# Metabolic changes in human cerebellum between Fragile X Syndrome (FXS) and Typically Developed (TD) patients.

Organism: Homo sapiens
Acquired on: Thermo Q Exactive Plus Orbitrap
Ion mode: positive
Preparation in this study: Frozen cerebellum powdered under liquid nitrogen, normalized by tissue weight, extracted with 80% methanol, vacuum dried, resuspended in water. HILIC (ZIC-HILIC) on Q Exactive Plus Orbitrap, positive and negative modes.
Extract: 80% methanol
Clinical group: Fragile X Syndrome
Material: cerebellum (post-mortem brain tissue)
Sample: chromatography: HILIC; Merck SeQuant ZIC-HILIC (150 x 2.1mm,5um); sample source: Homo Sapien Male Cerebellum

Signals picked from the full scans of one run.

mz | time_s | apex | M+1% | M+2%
74.097 | 5 | 8.7e6 | - | -
128.143 | 5 | 1.3e5 | - | -
171.149 | 11 | 2.9e6 | - | -
98.097 | 11 | 3.3e5 | - | -
144.982 | 13 | 8.4e5 | - | -
146.980 | 13 | 3.8e5 | - | -
83.061 | 13 | 3.5e5 | - | -
83.061 | 24 | 3.2e5 | - | -
118.086 | 25 | 5.9e5 | - | -
88.076 | 27 | 4.7e6 | - | -
100.112 | 28 | 5.8e5 | - | -
233.915 | 28 | 1.0e5 | - | -
87.092 | 31 | 4.7e5 | - | -
83.061 | 33 | 3.4e5 | 8 | -
141.139 | 34 | 3.0e5 | - | -
158.096 | 37 | 3.6e5 | - | -
130.159 | 43 | 8.5e6 | 8 | -
113.108 | 43 | 5.1e6 | 6 | -
88.076 | 44 | 5.0e6 | - | -
118.086 | 44 | 7.8e5 | - | -
104.107 | 44 | 6.4e5 | - | -
158.096 | 44 | 3.7e5 | - | -
156.042 | 44 | 1.3e5 | - | -
87.092 | 46 | 4.2e5 | - | -
171.113 | 50 | 1.4e6 | - | -
131.163 | 50 | 6.7e5 | 7 | -
96.081 | 50 | 5.1e5 | - | -
95.061 | 50 | 4.0e5 | - | -
113.108 | 52 | 5.4e6 | - | -
115.123 | 52 | 1.3e6 | - | -
89.080 | 52 | 2.5e5 | - | -
74.097 | 53 | 6.7e6 | 5 | -
100.112 | 54 | 5.1e5 | - | -
114.092 | 54 | 3.0e5 | - | -
87.092 | 57 | 4.1e5 | - | -
171.149 | 59 | 3.1e6 | - | -
158.096 | 59 | 3.6e5 | - | -
118.086 | 60 | 6.8e5 | - | -
88.076 | 62 | 4.8e6 | - | -
100.112 | 62 | 5.5e5 | - | -
